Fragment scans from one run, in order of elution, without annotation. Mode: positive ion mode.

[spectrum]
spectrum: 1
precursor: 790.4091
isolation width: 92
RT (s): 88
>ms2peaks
512.745 48 | 636.982 38 | 648.963 33 | 652.963 41 |
674.959 42 | 677.958 34 | 745.217 86 | 746.222 100 |
748.227 49 | 749.219 38 | 751.231 35 | 783.189 41 |
798.241 38 | 836.209 49

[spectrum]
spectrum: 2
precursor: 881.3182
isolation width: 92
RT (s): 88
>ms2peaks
609.008 55 | 615.015 56 | 624.073 56 | 630.982 56 |
652.969 82 | 658.979 63 | 668.935 58 | 674.950 72 |
688.301 100 | 693.845 71 | 704.257 89 | 726.890 65 |
759.867 54 | 770.175 71

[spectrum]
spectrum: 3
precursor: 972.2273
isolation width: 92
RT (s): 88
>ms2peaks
674.951 14 | 704.288 19 | 963.573 16 | 964.567 19 |
965.555 18 | 981.574 100 | 982.582 51 | 983.587 15 |
1003.559 80 | 1004.558 45 | 1005.588 21 | 1019.509 17 |
1019.541 35 | 1020.531 21

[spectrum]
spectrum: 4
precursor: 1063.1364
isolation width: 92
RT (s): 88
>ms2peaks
704.277 38 | 1017.503 41 | 1020.520 48 | 1020.893 40 |
1021.568 38 | 1025.536 100 | 1026.536 89 | 1027.549 34 |
1035.498 38 | 1036.517 61 | 1041.512 77 | 1057.479 80 |
1057.529 40 | 1059.467 39

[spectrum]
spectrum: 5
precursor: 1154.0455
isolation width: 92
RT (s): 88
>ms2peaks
441.798 69 | 680.978 49 | 734.591 58 | 804.830 49 |
875.458 61 | 935.550 47 | 1019.548 82 | 1025.555 52 |
1034.895 55 | 1041.480 58 | 1041.512 69 | 1042.525 100 |
1057.494 95 | 1063.801 50

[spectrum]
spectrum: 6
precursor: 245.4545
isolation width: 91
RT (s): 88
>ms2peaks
160.132 13 | 223.062 6 | 224.641 9 | 236.642 11 |
244.164 8 | 246.150 11 | 246.403 5 | 249.050 12 |
256.174 4 | 267.061 35 | 289.043 5 | 293.242 100

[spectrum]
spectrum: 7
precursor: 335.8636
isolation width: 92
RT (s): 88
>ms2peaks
160.131 32 | 281.049 9 | 293.242 100 | 294.245 16 |
297.080 6 | 314.691 6 | 315.222 23 | 322.190 4 |
327.865 10 | 346.153 4

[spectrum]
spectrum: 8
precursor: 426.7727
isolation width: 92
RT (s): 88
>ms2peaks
122.080 18 | 244.162 12 | 267.059 26 | 346.151 42 |
347.156 17 | 349.158 13 | 385.213 9 | 426.081 15 |
441.795 17 | 445.794 10 | 448.273 90 | 449.275 23 |
472.272 100 | 473.277 20

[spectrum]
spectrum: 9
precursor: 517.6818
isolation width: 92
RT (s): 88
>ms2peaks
439.053 13 | 439.802 13 | 441.052 10 | 441.797 100 |
442.799 33 | 443.797 20 | 445.791 36 | 459.807 24 |
482.291 16 | 482.788 28 | 483.288 11 | 491.292 79 |
491.794 42 | 500.847 10

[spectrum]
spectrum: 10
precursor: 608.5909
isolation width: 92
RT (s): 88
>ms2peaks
454.839 21 | 455.841 10 | 498.852 12 | 500.846 87 |
501.848 34 | 502.851 12 | 513.888 26 | 557.901 12 |
559.893 100 | 560.891 45 | 561.893 16 | 628.373 71 |
629.372 20 | 650.356 10

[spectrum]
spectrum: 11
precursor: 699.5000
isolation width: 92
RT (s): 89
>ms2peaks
346.151 100 | 347.156 44 | 348.160 7 | 349.160 49 |
351.156 17 | 676.332 8 | 689.300 8 | 691.298 83 |
692.304 50 | 693.309 16 | 694.305 43 | 695.309 16 |
696.303 19 | 697.314 8

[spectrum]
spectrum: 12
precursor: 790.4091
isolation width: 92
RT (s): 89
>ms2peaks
439.052 13 | 701.193 14 | 744.218 33 | 745.224 82 |
746.219 100 | 747.228 51 | 748.224 61 | 749.228 20 |
750.222 24 | 751.216 16 | 781.218 12 | 782.205 30 |
783.191 21 | 836.194 14

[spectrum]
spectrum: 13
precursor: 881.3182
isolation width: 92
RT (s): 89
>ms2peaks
652.966 40 | 666.311 46 | 684.913 48 | 688.299 41 |
699.791 43 | 731.042 42 | 836.130 47 | 838.122 90 |
839.139 45 | 842.200 49 | 922.007 54 | 1003.551 58 |
1019.520 57 | 1025.537 100

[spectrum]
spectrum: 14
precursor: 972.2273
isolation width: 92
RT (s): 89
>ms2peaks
597.373 16 | 964.551 14 | 965.554 20 | 981.577 100 |
981.621 14 | 982.582 52 | 1003.563 84 | 1004.557 44 |
1004.601 15 | 1005.578 18 | 1006.564 16 | 1014.268 11 |
1019.528 50 | 1020.537 17

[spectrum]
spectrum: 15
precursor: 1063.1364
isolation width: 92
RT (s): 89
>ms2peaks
688.310 17 | 1017.486 18 | 1019.522 24 | 1020.521 38 |
1020.555 24 | 1024.497 18 | 1025.541 100 | 1026.544 62 |
1027.376 17 | 1027.538 25 | 1035.476 17 | 1036.537 20 |
1037.502 21 | 1041.504 37

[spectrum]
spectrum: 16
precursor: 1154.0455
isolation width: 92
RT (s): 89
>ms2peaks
858.186 42 | 935.145 46 | 987.393 54 | 1025.532 88 |
1025.570 56 | 1026.546 100 | 1042.492 52 | 1057.475 47 |
1058.467 47 | 1063.474 49 | 1073.446 64 | 1079.463 44 |
1095.391 46 | 1109.442 48

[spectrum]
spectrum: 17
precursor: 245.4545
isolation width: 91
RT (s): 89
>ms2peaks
160.131 13 | 223.061 5 | 224.641 18 | 234.143 5 |
236.641 14 | 244.164 8 | 246.151 11 | 246.403 5 |
249.050 9 | 267.061 25 | 293.242 100

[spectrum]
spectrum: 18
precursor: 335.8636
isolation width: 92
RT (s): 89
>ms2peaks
160.131 27 | 281.048 6 | 293.242 100 | 294.244 16 |
314.689 4 | 315.221 23 | 327.866 9 | 328.199 4

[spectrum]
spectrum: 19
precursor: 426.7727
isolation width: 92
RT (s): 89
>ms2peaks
234.141 5 | 244.162 9 | 267.060 6 | 346.151 23 |
347.154 10 | 349.158 10 | 405.199 4 | 426.080 7 |
448.274 100 | 449.276 25 | 470.254 10 | 472.272 68 |
473.278 17

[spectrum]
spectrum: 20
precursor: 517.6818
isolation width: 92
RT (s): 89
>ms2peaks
439.056 12 | 441.795 39 | 442.799 17 | 445.791 16 |
459.809 14 | 482.289 24 | 482.783 39 | 483.281 12 |
491.293 100 | 491.797 50 | 492.292 11 | 494.253 14 |
510.265 18 | 518.249 11

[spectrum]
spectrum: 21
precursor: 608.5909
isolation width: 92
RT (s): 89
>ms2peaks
454.841 20 | 455.840 12 | 498.852 8 | 500.846 42 |
501.849 13 | 513.891 13 | 559.892 52 | 560.893 24 |
561.894 8 | 571.062 15 | 587.034 7 | 628.372 100 |
629.378 27 | 650.356 17

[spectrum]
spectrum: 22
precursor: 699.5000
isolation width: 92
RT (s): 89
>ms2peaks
315.219 7 | 346.153 100 | 347.156 46 | 348.158 7 |
349.160 39 | 351.155 14 | 676.333 9 | 689.304 10 |
691.301 82 | 692.306 47 | 693.311 15 | 694.310 34 |
695.313 12 | 696.303 15

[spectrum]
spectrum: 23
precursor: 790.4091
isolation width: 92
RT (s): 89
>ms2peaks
346.153 10 | 700.188 10 | 743.221 10 | 744.215 28 |
745.219 77 | 746.227 100 | 747.219 46 | 748.224 59 |
749.237 28 | 750.224 24 | 751.227 11 | 781.199 16 |
782.197 16 | 784.193 12

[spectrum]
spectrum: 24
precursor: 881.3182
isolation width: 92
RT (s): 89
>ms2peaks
640.950 59 | 668.950 60 | 674.944 83 | 741.648 48 |
741.914 57 | 776.112 68 | 785.800 50 | 793.083 65 |
799.111 50 | 830.028 53 | 866.179 56 | 1019.524 100 |
1025.559 65 | 1057.492 49

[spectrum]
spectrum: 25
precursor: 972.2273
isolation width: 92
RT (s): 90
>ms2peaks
598.365 7 | 688.308 6 | 964.557 16 | 965.532 7 |
981.572 53 | 981.602 23 | 982.580 42 | 986.539 8 |
1003.563 100 | 1004.569 37 | 1005.572 13 | 1019.511 26 |
1019.546 20 | 1020.530 14

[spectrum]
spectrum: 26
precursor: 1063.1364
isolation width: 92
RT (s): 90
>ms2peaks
1017.508 9 | 1020.530 42 | 1025.547 100 | 1026.545 50 |
1027.558 17 | 1035.496 21 | 1036.502 10 | 1039.476 12 |
1040.484 12 | 1041.499 36 | 1042.502 15 | 1057.506 9 |
1058.492 9 | 1059.491 13

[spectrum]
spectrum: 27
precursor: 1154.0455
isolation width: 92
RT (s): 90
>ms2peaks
858.194 72 | 978.933 67 | 1019.533 82 | 1020.520 100 |
1025.552 77 | 1041.466 90 | 1041.510 64 | 1042.514 98 |
1047.445 64 | 1057.474 78 | 1058.479 70 | 1079.453 95 |
1080.440 92 | 1093.393 68

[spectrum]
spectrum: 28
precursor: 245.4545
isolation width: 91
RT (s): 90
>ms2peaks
160.131 12 | 187.141 4 | 223.061 4 | 224.642 31 |
225.143 6 | 234.143 9 | 236.641 17 | 244.164 6 |
246.151 9 | 246.402 4 | 249.050 7 | 267.061 19 |
293.242 100

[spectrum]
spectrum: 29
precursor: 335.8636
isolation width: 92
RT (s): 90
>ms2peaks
160.131 24 | 281.048 5 | 293.243 100 | 294.244 15 |
315.222 22 | 327.865 8

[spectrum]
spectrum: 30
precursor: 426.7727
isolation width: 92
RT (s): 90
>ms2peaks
234.142 5 | 244.164 6 | 346.152 12 | 347.156 5 |
349.160 5 | 448.274 100 | 449.277 23 | 470.256 8 |
472.274 45 | 473.276 11

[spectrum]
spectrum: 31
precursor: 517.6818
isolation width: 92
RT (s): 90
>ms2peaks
439.054 10 | 441.798 40 | 442.798 13 | 445.793 14 |
482.289 26 | 482.782 35 | 483.290 10 | 486.220 14 |
491.294 100 | 491.791 45 | 492.292 12 | 494.256 19 |
510.267 19 | 518.250 10

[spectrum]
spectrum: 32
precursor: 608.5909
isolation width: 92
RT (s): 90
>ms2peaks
454.838 24 | 500.849 52 | 501.850 29 | 502.847 12 |
513.894 16 | 532.198 10 | 559.894 62 | 560.894 24 |
561.165 13 | 571.061 23 | 587.030 9 | 628.376 100 |
629.375 30 | 650.353 18

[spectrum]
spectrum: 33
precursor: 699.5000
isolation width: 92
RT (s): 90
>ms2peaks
315.221 8 | 346.153 100 | 347.158 47 | 349.161 33 |
351.155 12 | 660.356 7 | 676.337 11 | 689.307 11 |
691.301 93 | 692.305 58 | 693.306 16 | 694.309 34 |
695.309 13 | 696.306 12

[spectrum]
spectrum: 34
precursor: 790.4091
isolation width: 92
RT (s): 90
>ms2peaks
701.185 12 | 743.217 14 | 744.217 28 | 745.217 77 |
746.224 100 | 747.227 41 | 748.227 59 | 749.233 17 |
750.227 28 | 751.229 15 | 781.201 13 | 782.199 17 |
783.199 17 | 784.194 11

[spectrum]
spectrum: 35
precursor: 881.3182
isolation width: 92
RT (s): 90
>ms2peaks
672.330 66 | 744.198 55 | 794.108 50 | 800.125 52 |
836.116 100 | 838.119 63 | 840.100 65 | 851.175 50 |
870.218 48 | 874.153 53 | 1003.574 53 | 1019.526 53 |
1020.542 57 | 1026.575 67

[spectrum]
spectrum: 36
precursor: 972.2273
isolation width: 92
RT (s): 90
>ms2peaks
964.559 18 | 965.573 17 | 981.580 100 | 982.583 39 |
982.627 18 | 983.575 15 | 985.551 13 | 1003.555 81 |
1003.593 30 | 1004.557 46 | 1004.598 11 | 1005.561 22 |
1019.531 53 | 1020.542 12

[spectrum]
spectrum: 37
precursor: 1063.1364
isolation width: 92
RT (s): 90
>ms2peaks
1019.517 15 | 1020.532 33 | 1021.541 15 | 1024.481 16 |
1025.538 100 | 1026.547 60 | 1027.549 29 | 1035.486 17 |
1036.496 13 | 1041.509 40 | 1042.492 16 | 1057.463 16 |
1057.511 13 | 1058.480 20

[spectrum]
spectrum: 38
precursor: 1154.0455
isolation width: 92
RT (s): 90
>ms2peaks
418.199 36 | 668.943 36 | 680.962 38 | 886.197 36 |
930.724 30 | 996.063 41 | 1020.563 30 | 1025.547 97 |
1026.538 100 | 1027.529 57 | 1041.491 66 | 1052.408 46 |
1057.476 56 | 1073.481 31

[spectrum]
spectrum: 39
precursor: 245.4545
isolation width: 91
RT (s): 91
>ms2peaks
160.131 13 | 187.142 8 | 223.062 5 | 224.642 44 |
225.145 8 | 234.144 15 | 236.641 18 | 244.164 7 |
246.151 7 | 249.051 7 | 267.061 19 | 293.243 100 |
347.226 6

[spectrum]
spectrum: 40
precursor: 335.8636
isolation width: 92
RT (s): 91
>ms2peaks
160.131 26 | 281.049 5 | 293.243 100 | 294.243 15 |
297.079 4 | 315.223 25 | 327.865 7 | 347.225 5

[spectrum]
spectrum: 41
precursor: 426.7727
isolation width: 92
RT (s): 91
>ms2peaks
234.143 5 | 346.151 10 | 448.275 100 | 449.276 22 |
470.253 8 | 472.273 30 | 473.275 7

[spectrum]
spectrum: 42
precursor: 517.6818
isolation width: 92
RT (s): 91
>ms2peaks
439.056 17 | 441.052 12 | 441.797 52 | 442.798 18 |
445.789 19 | 458.164 14 | 482.285 19 | 482.783 27 |
486.220 24 | 491.294 100 | 491.795 45 | 494.251 28 |
502.282 13 | 510.266 13

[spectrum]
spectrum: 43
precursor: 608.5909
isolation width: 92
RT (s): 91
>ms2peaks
454.837 23 | 493.130 17 | 500.846 92 | 501.847 44 |
513.889 26 | 529.244 16 | 559.893 100 | 560.885 19 |
560.907 37 | 561.898 20 | 571.057 29 | 587.028 17 |
628.380 74 | 647.378 18

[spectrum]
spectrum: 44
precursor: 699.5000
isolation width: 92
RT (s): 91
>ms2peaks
315.221 11 | 346.153 100 | 347.157 48 | 349.160 27 |
351.156 9 | 660.354 8 | 676.332 13 | 689.302 10 |
691.299 83 | 692.306 49 | 693.309 14 | 694.304 23 |
695.313 8 | 696.306 9

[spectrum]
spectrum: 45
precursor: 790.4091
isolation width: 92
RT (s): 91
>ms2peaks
700.188 11 | 743.214 11 | 744.221 30 | 745.217 74 |
746.221 100 | 747.223 46 | 748.227 46 | 749.231 26 |
750.211 23 | 781.190 16 | 782.194 19 | 783.189 13 |
784.201 17 | 798.241 10

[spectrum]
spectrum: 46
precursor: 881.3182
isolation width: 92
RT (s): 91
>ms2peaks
470.251 76 | 630.106 79 | 720.852 67 | 723.832 92 |
732.953 85 | 760.105 84 | 762.087 76 | 768.091 77 |
792.104 78 | 834.151 67 | 1019.531 100 | 1019.577 65 |
1025.540 71 | 1041.533 65

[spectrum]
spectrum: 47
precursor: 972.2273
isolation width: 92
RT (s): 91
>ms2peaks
470.248 9 | 674.948 9 | 875.486 10 | 963.564 8 |
964.546 14 | 965.552 16 | 981.584 100 | 982.584 35 |
986.523 10 | 1003.562 92 | 1004.565 44 | 1005.567 17 |
1019.522 49 | 1020.538 20

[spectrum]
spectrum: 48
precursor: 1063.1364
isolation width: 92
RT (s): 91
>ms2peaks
637.017 12 | 674.954 13 | 1019.536 25 | 1020.512 32 |
1020.549 12 | 1025.537 100 | 1026.545 57 | 1027.539 18 |
1035.500 20 | 1039.453 12 | 1041.512 41 | 1042.501 21 |
1057.511 15 | 1059.481 16

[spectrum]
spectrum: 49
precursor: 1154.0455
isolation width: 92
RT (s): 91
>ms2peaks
674.982 54 | 828.915 60 | 859.035 71 | 884.952 57 |
907.535 52 | 931.989 71 | 956.420 64 | 1018.890 66 |
1019.549 78 | 1025.531 100 | 1040.458 56 | 1041.423 56 |
1041.496 62 | 1094.443 60

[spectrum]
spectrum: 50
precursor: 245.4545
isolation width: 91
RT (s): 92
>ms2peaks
160.131 12 | 187.142 7 | 223.061 5 | 224.642 48 |
225.143 8 | 234.143 14 | 236.642 12 | 246.150 6 |
249.050 7 | 267.060 18 | 293.241 100 | 347.226 6

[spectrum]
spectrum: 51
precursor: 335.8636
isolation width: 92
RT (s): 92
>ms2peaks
160.131 26 | 281.049 6 | 293.243 100 | 294.245 15 |
297.079 4 | 315.223 35 | 316.226 5 | 327.864 5 |
346.152 5 | 347.224 5

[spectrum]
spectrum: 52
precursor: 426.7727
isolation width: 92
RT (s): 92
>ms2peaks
234.141 5 | 346.152 11 | 448.273 100 | 449.276 21 |
470.255 9 | 472.271 23 | 473.275 5

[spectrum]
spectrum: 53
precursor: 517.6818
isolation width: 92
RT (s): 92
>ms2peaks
441.798 75 | 442.187 14 | 442.796 30 | 443.797 17 |
445.794 28 | 458.166 17 | 459.809 23 | 482.283 25 |
482.787 24 | 486.218 44 | 491.293 100 | 491.793 41 |
492.238 22 | 494.255 31

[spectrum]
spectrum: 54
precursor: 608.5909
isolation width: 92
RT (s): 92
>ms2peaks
454.841 21 | 493.132 13 | 498.850 10 | 500.841 65 |
501.846 21 | 513.883 21 | 557.902 14 | 559.893 100 |
560.893 42 | 561.892 20 | 571.068 19 | 609.008 9 |
628.370 19 | 647.383 14

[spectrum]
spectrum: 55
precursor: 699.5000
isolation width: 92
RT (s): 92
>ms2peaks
315.219 13 | 346.154 100 | 347.157 50 | 348.159 7 |
349.160 24 | 351.154 8 | 660.354 7 | 676.331 14 |
689.302 9 | 691.300 75 | 692.305 50 | 693.308 16 |
694.308 23 | 695.309 7

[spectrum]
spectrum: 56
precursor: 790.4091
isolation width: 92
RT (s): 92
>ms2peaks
700.184 13 | 701.190 17 | 743.219 17 | 744.216 29 |
745.218 100 | 746.220 94 | 747.224 44 | 748.225 52 |
749.226 26 | 750.229 23 | 751.230 19 | 782.197 14 |
783.201 18 | 784.201 15

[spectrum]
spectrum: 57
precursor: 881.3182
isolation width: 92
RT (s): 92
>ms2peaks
470.258 71 | 492.241 51 | 645.950 68 | 653.100 64 |
660.066 57 | 675.965 60 | 753.980 93 | 756.002 59 |
765.859 59 | 775.235 69 | 795.095 58 | 837.126 57 |
872.113 100 | 922.003 51

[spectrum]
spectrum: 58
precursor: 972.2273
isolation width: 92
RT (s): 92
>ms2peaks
492.237 22 | 963.548 17 | 963.596 18 | 964.546 16 |
964.576 16 | 965.557 24 | 981.580 100 | 982.579 50 |
983.576 24 | 1003.539 25 | 1003.577 59 | 1004.570 27 |
1005.565 21 | 1020.526 24

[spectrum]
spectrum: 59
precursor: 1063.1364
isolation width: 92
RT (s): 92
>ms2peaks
658.973 33 | 766.152 34 | 819.551 44 | 841.495 36 |
1019.525 36 | 1021.539 39 | 1025.530 59 | 1025.557 100 |
1026.521 69 | 1027.516 36 | 1035.487 33 | 1036.504 36 |
1043.528 33 | 1058.471 58

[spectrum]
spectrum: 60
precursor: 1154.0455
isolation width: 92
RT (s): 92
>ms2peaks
711.993 72 | 820.581 48 | 855.728 45 | 881.932 80 |
898.814 56 | 911.795 46 | 922.185 46 | 947.523 47 |
965.914 47 | 973.020 47 | 1019.542 100 | 1025.538 81 |
1079.449 100 | 1115.413 56

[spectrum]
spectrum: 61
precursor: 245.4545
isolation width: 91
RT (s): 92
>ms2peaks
160.131 14 | 187.142 6 | 223.061 6 | 224.642 39 |
225.144 7 | 234.143 12 | 236.642 9 | 249.050 7 |
267.061 20 | 293.243 100 | 347.225 4

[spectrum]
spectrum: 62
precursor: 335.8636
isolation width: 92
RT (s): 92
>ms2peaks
160.131 27 | 281.048 7 | 293.243 100 | 294.245 15 |
297.079 6 | 315.224 45 | 316.225 6

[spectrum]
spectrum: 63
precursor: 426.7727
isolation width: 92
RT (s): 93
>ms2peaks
234.143 5 | 346.152 23 | 347.155 7 | 349.160 6 |
404.207 4 | 405.204 5 | 448.275 100 | 449.276 23 |
470.256 9 | 472.273 21 | 473.277 5

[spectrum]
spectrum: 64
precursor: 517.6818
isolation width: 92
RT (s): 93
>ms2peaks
439.055 17 | 439.804 17 | 441.798 100 | 442.197 13 |
442.795 37 | 443.799 18 | 445.793 38 | 459.813 27 |
482.783 19 | 486.223 30 | 491.296 67 | 491.796 29 |
492.237 21 | 494.246 26

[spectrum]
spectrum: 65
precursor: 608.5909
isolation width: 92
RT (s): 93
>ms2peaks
454.841 17 | 455.836 13 | 498.853 11 | 500.844 94 |
501.848 36 | 502.839 9 | 513.888 25 | 514.887 9 |
518.850 10 | 557.897 12 | 559.895 100 | 560.896 47 |
561.894 18 | 571.057 16

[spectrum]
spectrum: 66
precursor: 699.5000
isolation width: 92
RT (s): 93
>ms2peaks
315.218 13 | 346.151 86 | 347.158 39 | 349.159 22 |
351.155 7 | 660.359 15 | 676.331 15 | 689.306 11 |
691.303 100 | 692.303 56 | 693.312 15 | 694.303 20 |
695.303 7 | 696.302 9

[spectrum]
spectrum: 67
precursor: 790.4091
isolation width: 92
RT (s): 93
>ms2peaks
700.188 17 | 714.270 14 | 743.210 16 | 744.220 37 |
745.218 100 | 746.221 95 | 747.219 52 | 748.226 43 |
749.224 23 | 750.218 27 | 780.187 15 | 781.189 17 |
782.193 13 | 785.210 11

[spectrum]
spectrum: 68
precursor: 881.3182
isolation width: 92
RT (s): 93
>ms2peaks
596.600 61 | 604.709 86 | 621.796 88 | 631.006 69 |
659.621 90 | 674.955 68 | 696.732 66 | 731.055 75 |
733.895 61 | 771.628 91 | 780.600 98 | 812.097 100 |
867.129 66 | 922.008 72

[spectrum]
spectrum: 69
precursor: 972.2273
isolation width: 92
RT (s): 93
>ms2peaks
690.921 54 | 697.911 54 | 698.829 61 | 708.914 46 |
728.912 46 | 773.630 52 | 784.170 50 | 981.570 100 |
982.564 83 | 982.625 48 | 1003.555 86 | 1003.603 54 |
1004.547 76 | 1020.523 60

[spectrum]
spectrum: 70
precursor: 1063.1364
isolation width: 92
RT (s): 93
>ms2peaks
727.782 48 | 749.961 49 | 750.705 44 | 761.448 40 |
807.894 46 | 812.217 41 | 829.872 62 | 842.718 73 |
1020.529 57 | 1025.522 100 | 1025.571 52 | 1026.560 80 |
1041.509 40 | 1057.494 87

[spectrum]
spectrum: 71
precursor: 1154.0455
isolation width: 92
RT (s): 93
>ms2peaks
674.948 77 | 698.664 59 | 797.887 76 | 860.832 87 |
876.247 62 | 885.546 80 | 893.802 67 | 906.781 63 |
915.743 63 | 1010.650 76 | 1024.531 86 | 1025.526 100 |
1042.490 77 | 1057.518 68

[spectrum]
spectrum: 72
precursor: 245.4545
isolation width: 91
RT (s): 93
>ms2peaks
160.131 12 | 223.062 8 | 224.642 26 | 225.144 5 |
234.143 7 | 236.641 5 | 249.051 8 | 267.061 25 |
293.242 100

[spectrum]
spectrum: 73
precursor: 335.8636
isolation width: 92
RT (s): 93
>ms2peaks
160.131 34 | 281.049 11 | 293.242 100 | 294.245 15 |
297.080 8 | 315.224 61 | 316.225 9 | 346.151 4

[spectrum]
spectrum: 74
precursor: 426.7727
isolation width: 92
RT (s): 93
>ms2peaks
122.079 5 | 234.142 5 | 267.062 5 | 346.153 32 |
347.154 9 | 349.160 9 | 404.207 15 | 405.204 12 |
426.078 6 | 448.274 100 | 449.278 22 | 470.257 9 |
472.272 19

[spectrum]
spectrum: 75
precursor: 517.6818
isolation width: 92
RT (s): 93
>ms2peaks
371.788 11 | 439.802 15 | 441.799 100 | 442.797 36 |
443.794 11 | 445.790 29 | 446.793 11 | 458.171 13 |
459.809 31 | 460.809 12 | 486.219 12 | 491.291 26 |
500.846 12 | 559.892 12

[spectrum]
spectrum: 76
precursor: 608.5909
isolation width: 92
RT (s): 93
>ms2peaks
454.844 38 | 455.843 15 | 467.886 7 | 498.853 16 |
500.847 87 | 501.850 32 | 502.849 10 | 513.890 29 |
514.889 12 | 557.902 13 | 559.895 100 | 560.896 46 |
561.893 12 | 571.064 7

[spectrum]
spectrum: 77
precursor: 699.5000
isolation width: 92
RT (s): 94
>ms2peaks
315.220 12 | 346.153 75 | 347.156 32 | 349.158 18 |
660.357 13 | 676.335 14 | 677.330 8 | 689.309 12 |
691.300 100 | 692.304 54 | 693.307 13 | 694.312 20 |
695.310 6 | 696.295 8

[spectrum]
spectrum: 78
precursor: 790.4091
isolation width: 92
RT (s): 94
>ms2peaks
464.881 18 | 701.187 21 | 702.187 18 | 744.213 43 |
745.222 84 | 745.286 18 | 746.221 100 | 747.216 44 |
747.246 16 | 748.223 55 | 749.222 28 | 781.186 17 |
782.207 30 | 783.211 25

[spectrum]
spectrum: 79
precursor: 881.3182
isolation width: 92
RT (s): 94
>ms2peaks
637.882 90 | 658.966 78 | 662.651 68 | 671.538 96 |
680.996 100 | 686.770 97 | 696.934 70 | 726.904 71 |
738.815 90 | 744.636 72 | 754.719 73 | 757.688 91 |
841.068 69 | 922.005 96

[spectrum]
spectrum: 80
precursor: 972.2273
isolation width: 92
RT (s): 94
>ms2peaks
674.953 49 | 684.649 45 | 690.725 41 | 698.688 46 |
722.623 45 | 796.623 49 | 812.883 41 | 836.627 43 |
861.650 42 | 871.688 42 | 981.550 77 | 1003.569 100 |
1005.561 45 | 1019.578 53

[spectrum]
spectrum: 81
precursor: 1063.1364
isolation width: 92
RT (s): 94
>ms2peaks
656.041 94 | 667.816 61 | 671.678 88 | 741.849 71 |
753.537 65 | 758.843 58 | 792.744 59 | 800.836 56 |
807.726 56 | 861.685 100 | 879.799 93 | 898.787 63 |
912.787 79 | 916.753 56

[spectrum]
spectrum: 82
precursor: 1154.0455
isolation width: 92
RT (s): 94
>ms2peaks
516.833 53 | 518.818 54 | 614.719 52 | 706.603 56 |
825.642 75 | 826.869 53 | 861.570 77 | 874.560 93 |
887.470 54 | 906.591 79 | 908.059 55 | 927.523 56 |
1019.549 100 | 1020.537 50

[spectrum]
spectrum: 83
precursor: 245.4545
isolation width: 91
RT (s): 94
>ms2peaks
160.131 13 | 207.030 4 | 223.061 10 | 224.642 12 |
234.142 5 | 249.050 11 | 267.061 31 | 289.043 5 |
293.242 100

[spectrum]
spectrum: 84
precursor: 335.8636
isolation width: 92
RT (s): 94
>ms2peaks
160.131 27 | 281.049 15 | 282.050 4 | 293.242 100 |
294.245 16 | 297.080 11 | 315.223 58 | 316.226 8 |
346.152 5

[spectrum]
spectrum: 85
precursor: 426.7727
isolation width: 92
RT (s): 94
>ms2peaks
122.078 12 | 267.060 13 | 346.152 58 | 347.155 16 |
349.156 11 | 386.194 17 | 404.207 63 | 405.207 31 |
406.210 7 | 426.078 14 | 448.271 100 | 449.277 19 |
470.252 12 | 472.269 24

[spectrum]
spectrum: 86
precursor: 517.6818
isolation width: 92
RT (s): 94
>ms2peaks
371.796 11 | 439.046 9 | 439.806 11 | 441.797 100 |
442.796 31 | 443.799 21 | 444.800 9 | 445.789 33 |
446.794 11 | 454.840 9 | 459.806 17 | 460.810 10 |
463.800 10 | 500.841 14

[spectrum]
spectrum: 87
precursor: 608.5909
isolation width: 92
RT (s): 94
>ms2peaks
454.841 36 | 455.839 16 | 456.841 7 | 498.848 13 |
500.847 100 | 501.844 38 | 502.843 22 | 513.889 28 |
514.888 13 | 518.858 8 | 557.900 14 | 559.895 91 |
560.894 38 | 561.894 15

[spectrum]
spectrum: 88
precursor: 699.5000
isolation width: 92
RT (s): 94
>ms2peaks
315.218 15 | 346.150 100 | 347.158 37 | 349.158 24 |
351.151 11 | 660.349 12 | 676.330 21 | 677.339 9 |
689.316 10 | 691.296 94 | 692.307 56 | 693.304 9 |
694.308 25 | 696.309 11

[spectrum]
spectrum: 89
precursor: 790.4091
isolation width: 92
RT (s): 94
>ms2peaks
580.814 37 | 593.656 27 | 622.797 25 | 657.847 27 |
713.266 27 | 722.697 27 | 743.226 25 | 744.214 39 |
745.220 100 | 746.216 66 | 747.224 65 | 748.217 27 |
748.269 34 | 749.214 32

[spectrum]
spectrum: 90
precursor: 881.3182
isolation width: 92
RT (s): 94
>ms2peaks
516.855 97 | 595.639 67 | 632.764 69 | 636.820 69 |
652.945 93 | 688.818 72 | 703.757 97 | 706.579 73 |
712.793 81 | 735.758 78 | 749.888 100 | 765.424 97 |
811.648 69 | 922.033 74

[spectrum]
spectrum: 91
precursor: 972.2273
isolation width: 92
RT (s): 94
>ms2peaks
652.732 82 | 668.920 100 | 672.714 62 | 690.108 63 |
690.691 63 | 710.902 64 | 717.804 82 | 748.748 80 |
791.598 68 | 803.612 76 | 820.619 61 | 839.927 70 |
853.944 82 | 981.581 67

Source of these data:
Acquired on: TripleTOF 6600
